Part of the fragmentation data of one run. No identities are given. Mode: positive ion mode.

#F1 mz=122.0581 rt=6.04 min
[79.0241,17]
[105.0355,100]
[106.0315,5]
[122.0581,16]

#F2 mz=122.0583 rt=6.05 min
[79.0248,5]
[103.0239,10]
[105.0348,100]
[106.0375,6]
[122.0561,23]

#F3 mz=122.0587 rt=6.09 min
[105.0353,100]
[106.0395,11]
[122.0571,13]

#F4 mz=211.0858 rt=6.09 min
[80.9203,4]
[85.9814,3]
[86.0677,12]
[87.0713,4]
[98.0298,4]
[138.0873,4]
[154.0293,5]
[183.0275,4]
[183.1060,4]
[211.0868,100]

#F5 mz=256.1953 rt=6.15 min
[99.0491,6]
[102.0585,6]
[110.0632,5]
[189.0036,5]
[201.9836,6]
[219.1558,6]
[230.8612,8]
[251.8457,5]
[254.0914,6]
[256.1954,100]

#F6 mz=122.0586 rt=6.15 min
[79.0254,5]
[103.0198,4]
[105.0348,100]
[106.0383,11]
[122.0589,20]

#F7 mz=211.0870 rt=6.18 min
[86.0677,18]
[95.8919,2]
[98.0240,3]
[126.0392,2]
[138.0756,3]
[140.0024,3]
[150.9921,3]
[166.0862,4]
[195.0411,3]
[211.0880,100]

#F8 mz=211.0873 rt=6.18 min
[98.0277,6]
[113.0975,4]
[121.0400,7]
[138.0688,5]
[140.0324,5]
[150.9861,6]
[151.0452,5]
[166.0265,7]
[183.0986,35]
[211.0845,100]

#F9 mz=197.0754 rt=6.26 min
[80.9165,7]
[85.0708,7]
[100.0420,7]
[107.0076,6]
[124.0784,11]
[154.0264,12]
[169.0874,18]
[176.9678,7]
[184.9623,6]
[197.0781,100]

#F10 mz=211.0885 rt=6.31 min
[86.0670,11]
[138.0867,10]
[145.9783,7]
[183.0833,10]
[185.1142,5]
[194.0253,10]
[194.0651,7]
[211.0879,100]

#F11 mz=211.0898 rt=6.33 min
[86.0691,19]
[98.0302,10]
[114.0563,7]
[124.0819,8]
[137.0423,4]
[140.9194,5]
[149.0180,5]
[164.0817,5]
[184.1064,5]
[211.0894,100]

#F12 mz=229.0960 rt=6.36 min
[86.0688,7]
[86.0812,7]
[115.9321,6]
[141.0644,5]
[145.9128,5]
[148.8916,9]
[173.0336,7]
[181.0530,12]
[183.1067,10]
[229.0968,100]

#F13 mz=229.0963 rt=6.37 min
[114.0317,6]
[136.9207,6]
[145.9136,6]
[163.8723,5]
[163.9182,12]
[164.9267,5]
[176.9382,5]
[183.1043,12]
[211.0887,7]
[229.0959,100]

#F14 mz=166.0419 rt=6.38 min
[80.0335,12]
[84.9323,14]
[91.0256,13]
[110.0401,7]
[115.9324,11]
[120.0461,100]
[121.0502,17]
[124.0511,8]
[139.9475,8]
[166.0430,33]

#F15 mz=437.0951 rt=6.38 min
[111.0831,12]
[136.0368,32]
[203.0510,100]
[204.0497,20]
[207.0589,15]
[211.1475,8]
[235.0429,7]
[235.0651,7]
[285.1729,7]
[370.8846,7]

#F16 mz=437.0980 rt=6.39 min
[81.0425,17]
[97.0681,18]
[136.0364,22]
[156.8506,12]
[182.0363,11]
[203.0519,100]
[266.0140,11]
[284.0214,15]
[301.0443,24]
[363.0048,11]

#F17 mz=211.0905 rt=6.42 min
[86.0687,15]
[96.8882,3]
[98.0314,11]
[99.0368,4]
[138.0887,3]
[169.0465,3]
[183.0961,10]
[194.0718,6]
[195.0821,4]
[211.0915,100]

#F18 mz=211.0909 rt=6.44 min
[86.0692,29]
[87.0755,6]
[98.0302,5]
[114.9873,6]
[117.9633,5]
[166.0531,7]
[183.0966,5]
[195.0765,5]
[198.8615,5]
[211.0911,100]

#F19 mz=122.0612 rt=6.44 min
[79.0277,5]
[105.0380,100]
[106.0421,4]
[122.0636,32]

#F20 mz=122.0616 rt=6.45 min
[79.0287,6]
[103.0232,11]
[105.0376,100]
[106.0391,13]
[106.9812,8]
[122.0582,36]

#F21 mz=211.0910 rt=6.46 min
[83.0231,4]
[86.0680,11]
[90.9439,3]
[98.0288,4]
[128.0543,3]
[138.0818,3]
[150.9941,4]
[154.0348,4]
[194.0670,4]
[211.0908,100]

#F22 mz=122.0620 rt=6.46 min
[79.0269,13]
[105.0390,100]
[106.0468,9]
[122.0623,34]

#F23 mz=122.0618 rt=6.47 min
[105.0380,100]
[106.0419,11]
[122.0612,15]

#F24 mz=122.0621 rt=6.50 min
[79.0289,8]
[103.0222,14]
[105.0386,100]
[122.0630,29]

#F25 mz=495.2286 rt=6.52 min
[98.9557,19]
[125.1025,7]
[126.9828,11]
[154.9694,15]
[182.9960,64]
[183.9998,17]
[201.0019,11]
[369.2515,100]
[370.2529,18]
[419.1400,7]

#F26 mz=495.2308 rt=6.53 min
[89.0295,12]
[109.0702,9]
[154.9707,35]
[182.9956,100]
[184.0020,21]
[201.0011,29]
[325.9712,10]
[369.2042,12]
[369.2503,96]
[370.2601,14]

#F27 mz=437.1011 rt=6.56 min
[136.0408,19]
[203.0524,100]
[204.0546,12]
[207.0633,7]
[285.1711,13]
[301.0521,21]
[326.1277,11]
[355.2237,6]
[357.0258,7]
[388.7787,7]

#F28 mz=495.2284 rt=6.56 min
[98.9535,28]
[126.9797,25]
[154.9712,28]
[182.9964,89]
[200.9977,11]
[352.0817,9]
[369.2517,100]
[370.2212,9]
[370.2595,19]
[409.4048,8]

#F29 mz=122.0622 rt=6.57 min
[97.9782,4]
[105.0390,100]
[106.0410,13]
[122.0622,16]

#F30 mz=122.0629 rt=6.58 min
[103.0251,5]
[105.0399,100]
[106.0399,14]
[108.9881,6]
[122.0633,58]

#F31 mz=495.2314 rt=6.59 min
[85.0736,13]
[95.0556,6]
[98.9551,6]
[126.9847,7]
[154.9693,21]
[182.9960,95]
[201.0047,22]
[345.0874,5]
[369.2509,100]
[370.2489,13]

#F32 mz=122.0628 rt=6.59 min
[79.0275,8]
[104.0559,5]
[105.0381,100]

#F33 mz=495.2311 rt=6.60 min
[98.9549,6]
[154.9718,11]
[182.9972,80]
[183.0252,6]
[183.9993,8]
[201.0048,22]
[369.2520,100]
[370.2578,18]

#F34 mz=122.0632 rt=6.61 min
[105.0401,100]
[106.0422,16]
[122.0624,16]

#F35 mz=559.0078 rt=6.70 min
[223.0194,5]
[225.9917,5]
[226.9906,4]
[266.9387,3]
[301.0212,3]
[356.9926,9]
[360.1111,4]
[429.1192,3]
[509.1339,4]
[559.0107,100]

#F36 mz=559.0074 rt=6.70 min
[223.0170,3]
[224.9919,4]
[226.9849,2]
[270.9200,2]
[286.9437,3]
[300.9974,2]
[357.9903,3]
[373.0159,5]
[524.5179,2]
[559.0104,100]

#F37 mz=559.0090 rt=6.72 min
[216.8823,3]
[223.0119,4]
[225.9902,3]
[299.9979,2]
[301.1406,4]
[356.9920,10]
[373.0167,3]
[417.9630,2]
[553.8224,3]
[559.0090,100]

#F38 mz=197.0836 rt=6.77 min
[98.0306,9]
[100.0454,4]
[120.0377,5]
[137.0135,6]
[140.9149,3]
[144.9437,6]
[151.9370,5]
[169.0947,10]
[174.9296,15]
[197.0858,100]

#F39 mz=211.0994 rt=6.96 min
[84.0572,16]
[86.0722,21]
[98.0355,10]
[114.0611,11]
[127.0547,11]
[155.0435,7]
[192.0629,7]
[211.1007,100]

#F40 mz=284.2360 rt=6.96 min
[82.9199,8]
[98.0744,9]
[105.0343,9]
[125.0653,7]
[143.0834,8]
[171.0736,8]
[228.8470,6]
[240.8077,7]
[261.8370,15]
[284.2367,100]

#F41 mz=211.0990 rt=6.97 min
[85.9474,5]
[86.0746,19]
[98.0309,6]
[114.0587,6]
[138.0955,9]
[153.1308,7]
[154.0334,7]
[166.0191,9]
[189.9594,6]
[211.1004,100]

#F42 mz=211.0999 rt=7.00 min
[86.0698,11]
[87.0754,6]
[134.9266,3]
[138.0943,7]
[155.1254,4]
[166.0869,4]
[209.0835,5]
[211.1003,100]

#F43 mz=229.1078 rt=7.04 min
[86.0784,8]
[95.0630,11]
[135.9731,9]
[147.0795,7]
[156.0430,8]
[169.0556,7]
[181.0573,42]
[183.1058,7]
[204.0841,12]
[229.1041,100]

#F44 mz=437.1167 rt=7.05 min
[84.0571,11]
[136.0445,23]
[203.0599,100]
[203.0958,8]
[204.0605,9]
[207.0689,21]
[220.0425,10]
[235.0588,13]
[285.1904,18]
[380.0861,8]

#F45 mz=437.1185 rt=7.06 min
[133.0338,7]
[136.0457,25]
[172.8385,8]
[203.0606,100]
[207.0705,20]
[285.1847,7]
[301.0351,9]
[301.0550,14]
[366.0814,9]
[369.2794,7]

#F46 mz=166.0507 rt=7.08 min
[91.0313,10]
[102.9441,5]
[107.0241,5]
[120.0517,100]
[121.0561,16]
[124.0536,5]
[148.0517,6]
[166.0495,15]

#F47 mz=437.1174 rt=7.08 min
[85.0785,5]
[95.0580,9]
[102.0228,7]
[111.0870,5]
[136.0476,25]
[137.1075,6]
[203.0615,100]
[207.0692,26]
[395.8509,5]
[425.1042,5]

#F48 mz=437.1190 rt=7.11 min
[84.0565,32]
[95.0571,12]
[99.0922,17]
[111.0853,11]
[136.0425,58]
[152.9424,15]
[174.8633,13]
[203.0644,100]
[235.0589,20]
[357.0748,18]

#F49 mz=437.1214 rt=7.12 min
[135.0849,5]
[136.0448,9]
[148.0187,6]
[156.8527,6]
[203.0605,100]
[204.0624,11]
[207.0668,16]
[301.0600,17]
[313.2232,7]
[369.2679,5]

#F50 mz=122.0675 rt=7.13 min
[79.0315,5]
[105.0426,100]
[106.0462,5]
[122.0668,38]

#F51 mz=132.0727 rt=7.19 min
[86.0734,100]
[96.9861,23]
[97.9880,13]
[103.0324,14]
[105.9903,30]
[106.9876,10]
[110.9944,16]
[115.9480,14]
[120.9961,9]
[132.0724,29]

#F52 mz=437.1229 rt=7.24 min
[84.0562,6]
[95.0601,8]
[136.0462,28]
[185.0906,9]
[203.0632,100]
[204.0682,11]
[207.0736,13]
[235.0606,8]
[301.0594,28]
[371.2680,6]

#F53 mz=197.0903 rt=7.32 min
[116.9033,8]
[121.0748,4]
[169.0998,19]
[190.9530,4]
[197.0916,100]

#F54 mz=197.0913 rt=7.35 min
[84.0229,13]
[120.0536,14]
[137.0182,5]
[144.8933,8]
[154.0166,5]
[154.0397,9]
[169.0978,10]
[170.1042,4]
[178.9596,8]
[197.0921,100]

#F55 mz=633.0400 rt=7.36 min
[92.8834,3]
[225.0049,8]
[225.0347,3]
[226.9581,3]
[299.0073,5]
[301.1963,3]
[369.8127,3]
[373.0361,8]
[373.1458,3]
[633.0394,100]

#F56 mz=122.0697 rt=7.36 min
[95.0272,6]
[105.0449,100]
[106.0476,13]
[122.0699,37]

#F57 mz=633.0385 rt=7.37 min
[225.0044,3]
[283.9832,2]
[299.0150,4]
[301.0093,3]
[356.0090,3]
[357.0005,2]
[358.0077,2]
[371.0411,4]
[373.0354,3]
[633.0408,100]

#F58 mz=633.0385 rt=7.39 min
[226.9993,8]
[258.0148,5]
[271.0457,5]
[286.9594,5]
[299.0097,9]
[357.0082,12]
[360.9969,6]
[431.0213,6]
[631.3128,6]
[633.0412,100]

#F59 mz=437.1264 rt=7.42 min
[97.0755,8]
[98.8996,7]
[130.0210,7]
[136.0496,45]
[137.0593,12]
[203.0631,100]
[207.0703,11]
[285.1861,10]
[301.0577,10]
[391.9372,7]

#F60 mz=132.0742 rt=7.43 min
[78.9783,12]
[86.0754,100]
[87.0702,10]
[88.9778,8]
[99.9937,12]
[106.9897,7]
[109.9926,11]
[115.9369,11]
[124.9360,11]
[132.0747,39]

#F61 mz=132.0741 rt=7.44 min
[86.0747,100]
[90.8824,8]
[92.9277,8]
[96.9863,6]
[132.0735,22]

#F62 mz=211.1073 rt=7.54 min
[86.0615,4]
[86.0758,13]
[98.0414,8]
[114.0686,5]
[119.0221,6]
[183.1266,12]
[194.0774,5]
[211.1071,100]

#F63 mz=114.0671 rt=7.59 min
[89.9018,9]
[89.9764,28]
[92.9282,6]
[102.9873,8]
[107.9857,6]
[114.0673,100]

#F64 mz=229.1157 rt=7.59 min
[86.0729,12]
[116.9392,9]
[133.9521,9]
[148.0618,12]
[183.1203,17]
[183.1400,9]
[185.0704,10]
[187.1117,12]
[187.1366,10]
[229.1166,100]

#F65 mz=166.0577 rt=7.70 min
[93.0452,8]
[103.0381,9]
[119.0086,5]
[120.0339,6]
[120.0566,100]
[124.0612,14]
[131.0209,4]
[143.9377,5]
[149.0529,6]
[166.0558,17]

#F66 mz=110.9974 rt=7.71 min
[79.9768,11]
[87.9882,16]
[96.9873,100]
[97.9844,16]
[99.9951,14]
[100.0977,8]
[101.9543,9]
[105.9917,46]
[106.9690,10]
[106.9890,21]

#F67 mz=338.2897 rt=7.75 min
[81.0498,16]
[97.0760,12]
[109.0802,12]
[121.0765,17]
[125.0706,14]
[254.2032,12]
[303.2571,13]
[321.2661,29]
[322.3022,12]
[338.2914,100]

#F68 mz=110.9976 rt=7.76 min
[83.9770,9]
[87.9835,52]
[88.9839,26]
[96.9890,100]
[97.9858,36]
[105.9945,67]
[106.0401,9]
[106.1305,7]
[108.9934,11]

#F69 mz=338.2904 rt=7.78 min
[83.0654,12]
[95.0638,24]
[97.0422,15]
[97.0799,27]
[111.0946,16]
[142.0964,14]
[303.2550,11]
[304.2679,12]
[321.2670,24]
[338.2896,100]

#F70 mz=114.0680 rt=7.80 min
[86.0455,8]
[98.9827,13]
[114.0678,100]

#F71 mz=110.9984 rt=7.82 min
[86.9853,9]
[87.9840,25]
[93.9792,7]
[96.9891,100]
[97.9243,4]
[97.9866,18]
[98.9348,7]
[105.8449,5]
[105.9956,56]
[107.9907,7]

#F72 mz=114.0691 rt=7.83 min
[107.9891,10]
[110.4886,12]
[114.0671,100]

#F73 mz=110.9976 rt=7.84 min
[78.9774,23]
[83.9774,36]
[86.0171,12]
[96.9883,100]
[97.9882,24]
[105.9943,91]

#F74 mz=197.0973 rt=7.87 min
[98.0392,9]
[113.0430,15]
[114.9938,5]
[115.0645,12]
[129.0786,13]
[163.1336,8]
[169.1049,18]
[197.0966,100]

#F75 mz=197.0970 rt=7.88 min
[80.9299,6]
[129.0790,7]
[136.9938,5]
[154.0507,7]
[169.1009,13]
[170.1076,4]
[197.0978,100]

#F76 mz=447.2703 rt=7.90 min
[81.0511,24]
[83.0660,17]
[84.0607,56]
[95.0662,18]
[97.0794,18]
[129.0784,20]
[151.1246,20]
[299.2153,74]
[301.0704,100]
[369.2816,20]

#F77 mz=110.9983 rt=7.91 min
[78.9806,14]
[87.9855,8]
[88.9822,14]
[96.9890,62]
[99.9894,28]
[105.9957,100]
[106.9926,14]
[107.9867,7]

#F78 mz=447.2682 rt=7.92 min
[81.0528,24]
[83.0653,25]
[84.0609,36]
[85.0798,22]
[95.0652,22]
[109.0807,16]
[129.0784,20]
[299.2150,34]
[301.0706,100]
[369.2791,28]

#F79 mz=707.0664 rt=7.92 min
[225.0102,8]
[226.0086,3]
[268.9457,3]
[283.0076,3]
[299.0171,8]
[300.0129,3]
[357.0166,6]
[373.0451,4]
[374.0536,3]
[707.0668,100]

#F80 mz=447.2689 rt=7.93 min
[84.0611,59]
[95.0648,20]
[109.0782,27]
[111.0962,14]
[129.0775,15]
[283.0623,20]
[295.2570,14]
[299.2133,31]
[301.0715,100]
[369.2862,14]

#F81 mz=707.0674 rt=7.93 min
[194.9768,6]
[224.0329,3]
[225.0081,7]
[226.0134,4]
[301.0205,3]
[301.0976,3]
[355.0206,4]
[372.0489,5]
[373.0507,5]
[707.0678,100]

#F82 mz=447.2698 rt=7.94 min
[84.0631,63]
[95.0657,25]
[97.0799,16]
[109.0806,18]
[123.0948,19]
[130.0644,17]
[299.2163,57]
[301.0721,100]
[357.0960,18]
[369.2794,30]

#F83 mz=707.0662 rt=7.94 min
[91.0405,9]
[206.9561,9]
[283.0001,9]
[297.0358,10]
[357.0135,11]
[371.0545,13]
[372.0370,14]
[373.0361,10]
[431.0398,11]
[707.0753,100]

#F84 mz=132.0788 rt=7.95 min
[78.9831,14]
[86.0764,100]
[96.9861,18]
[105.0486,10]
[105.9936,13]
[110.9985,14]
[116.0492,11]
[116.9445,8]
[120.0044,14]
[132.0769,93]

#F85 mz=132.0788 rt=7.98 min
[86.0772,100]
[89.9800,9]
[94.9220,5]
[96.9907,7]
[108.9982,6]
[120.9968,8]
[124.9413,5]

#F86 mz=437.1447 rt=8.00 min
[84.0606,7]
[106.0265,8]
[111.0961,7]
[136.0552,19]
[156.9203,7]
[203.0698,100]
[207.0858,35]
[207.9501,6]
[211.1573,8]
[280.0811,7]

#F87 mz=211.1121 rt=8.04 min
[86.0776,14]
[95.0287,5]
[98.0404,12]
[113.0565,9]
[126.1046,6]
[138.1058,10]
[151.0371,6]
[153.0394,7]
[154.0531,7]
[211.1126,100]

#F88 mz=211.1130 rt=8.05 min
[81.0504,3]
[86.0116,5]
[86.0784,14]
[98.0368,4]
[114.0720,6]
[142.0408,3]
[183.1197,8]
[185.1414,4]
[197.0537,4]
[211.1142,100]

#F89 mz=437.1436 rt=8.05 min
[136.0518,37]
[141.1437,8]
[203.0713,100]
[207.0848,22]
[247.1176,8]
[267.0742,9]
[268.0914,9]
[269.0298,9]
[367.1125,8]
[435.1251,12]

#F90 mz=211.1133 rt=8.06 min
[84.0243,6]
[86.0796,21]
[154.0510,4]
[183.1198,16]
[185.0667,7]
[192.0712,8]
[194.0887,7]
[211.1137,100]

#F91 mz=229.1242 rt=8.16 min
[125.0486,10]
[162.0810,8]
[166.0378,8]
[181.0648,12]
[184.1263,9]
[189.0845,7]
[211.1004,5]
[211.1445,8]
[212.0938,6]
[229.1247,100]

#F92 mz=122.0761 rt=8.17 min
[79.0366,16]
[105.0510,100]
[122.0747,18]

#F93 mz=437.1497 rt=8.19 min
[91.0354,5]
[109.0324,6]
[136.0561,16]
[137.0538,6]
[203.0738,100]
[204.0800,12]
[207.0834,21]
[235.0800,5]
[267.0800,6]
[268.0290,7]

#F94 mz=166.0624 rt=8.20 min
[120.0282,5]
[120.0616,100]
[121.0651,10]
[131.0302,11]
[139.0984,7]
[150.0329,5]
[166.0619,13]

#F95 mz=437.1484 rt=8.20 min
[86.0752,6]
[136.0527,19]
[150.9743,5]
[203.0193,6]
[203.0754,100]
[204.0780,7]
[207.0869,12]
[252.0919,6]
[293.1552,6]
[322.1509,9]

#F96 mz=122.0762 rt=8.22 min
[79.0346,5]
[80.0404,5]
[105.0516,100]
[122.0737,49]

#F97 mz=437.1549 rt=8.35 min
[84.0624,8]
[128.0894,6]
[136.0559,36]
[161.0715,8]
[201.1004,7]
[203.0778,100]
[207.0871,9]
[226.0549,9]
[239.0124,8]
[254.8492,6]

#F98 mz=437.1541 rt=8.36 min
[131.0612,5]
[136.0571,17]
[194.0607,6]
[203.0775,100]
[207.0856,36]
[235.0702,6]
[239.0335,6]
[285.2065,6]
[387.9809,7]
[435.1508,10]

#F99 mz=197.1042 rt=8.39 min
[98.0409,38]
[110.0857,14]
[120.0633,20]
[124.0840,7]
[128.1252,11]
[176.9681,8]
[178.0637,10]
[195.0853,4]
[197.1062,100]

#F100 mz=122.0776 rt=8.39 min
[83.0470,9]
[105.0529,100]
[122.0773,29]

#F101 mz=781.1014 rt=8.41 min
[223.0391,7]
[225.0168,6]
[299.0349,8]
[355.0311,5]
[356.0296,5]
[371.0566,11]
[372.0644,12]
[373.0551,8]
[446.0718,6]
[781.1025,100]

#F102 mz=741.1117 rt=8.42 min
[149.0244,19]
[167.0341,56]
[225.0165,33]
[239.0665,60]
[299.0286,100]
[300.0303,21]
[358.9870,29]
[414.9887,20]
[429.0413,19]
[503.0480,32]

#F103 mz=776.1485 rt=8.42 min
[223.0365,32]
[225.0194,60]
[284.9789,42]
[285.9766,31]
[297.0492,34]
[299.0264,35]
[355.0322,57]
[371.0587,100]
[372.0593,42]
[445.0685,60]

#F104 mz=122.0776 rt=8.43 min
[105.0527,100]
[106.0540,4]
[122.0765,22]

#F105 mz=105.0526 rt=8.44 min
[79.0375,10]
[81.0183,4]
[103.0352,11]
[105.0522,100]

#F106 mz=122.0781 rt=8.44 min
[105.0524,100]
[122.0791,21]

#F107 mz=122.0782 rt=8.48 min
[79.0392,7]
[103.0351,7]
[105.0527,100]
[122.0778,19]

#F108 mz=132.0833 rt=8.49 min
[86.0800,100]
[87.0674,9]
[87.0813,11]
[88.9866,11]
[105.9988,11]
[109.0029,9]
[111.0040,5]
[115.0694,9]
[118.0057,8]
[132.0799,52]

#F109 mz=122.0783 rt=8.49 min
[105.0527,100]
[122.0763,24]

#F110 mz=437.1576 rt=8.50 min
[119.0341,8]
[136.0580,19]
[137.0631,12]
[203.0796,100]
[204.0819,5]
[207.0916,12]
[235.0811,8]
[253.0742,5]
[267.0366,5]
[437.1519,5]

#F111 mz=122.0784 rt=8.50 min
[79.0385,4]
[83.0461,4]
[103.0358,8]
[105.0309,8]
[105.0523,100]
[106.0538,14]
[122.0788,27]

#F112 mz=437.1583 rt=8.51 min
[91.0789,4]
[136.0575,21]
[203.0798,100]
[204.0817,15]
[207.0862,6]
[208.0154,5]
[269.1089,6]
[270.0732,5]
[413.0950,8]
[434.2690,7]

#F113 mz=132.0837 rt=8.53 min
[86.0808,100]
[88.9898,10]
[96.9944,6]
[105.9968,9]
[121.9540,8]
[132.0831,11]

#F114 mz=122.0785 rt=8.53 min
[79.0388,6]
[94.0525,4]
[105.0523,100]
[106.0541,19]
[122.0780,42]

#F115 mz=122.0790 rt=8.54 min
[105.0526,100]
[106.0570,5]
[122.0795,30]

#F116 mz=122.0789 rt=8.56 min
[103.0388,8]
[105.0533,100]
[122.0794,38]

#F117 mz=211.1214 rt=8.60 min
[86.0809,16]
[98.0431,8]
[137.0769,3]
[141.0866,5]
[149.1122,3]
[154.0512,2]
[155.0795,4]
[155.1425,6]
[195.0562,3]
[211.1214,100]

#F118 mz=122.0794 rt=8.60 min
[105.0533,100]
[122.0795,12]

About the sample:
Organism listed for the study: Homo sapiens
MS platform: maXis
Preparation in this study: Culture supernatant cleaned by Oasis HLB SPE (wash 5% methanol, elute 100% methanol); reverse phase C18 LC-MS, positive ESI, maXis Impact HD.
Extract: SPE, 100% methanol elution
Strain: Staphylococcus epidermidis NIHLM001
Medium: tryptic soy broth
Setting: aerobic
Method: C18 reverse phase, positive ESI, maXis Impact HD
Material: culture supernatant
Project: HMP cultures full set
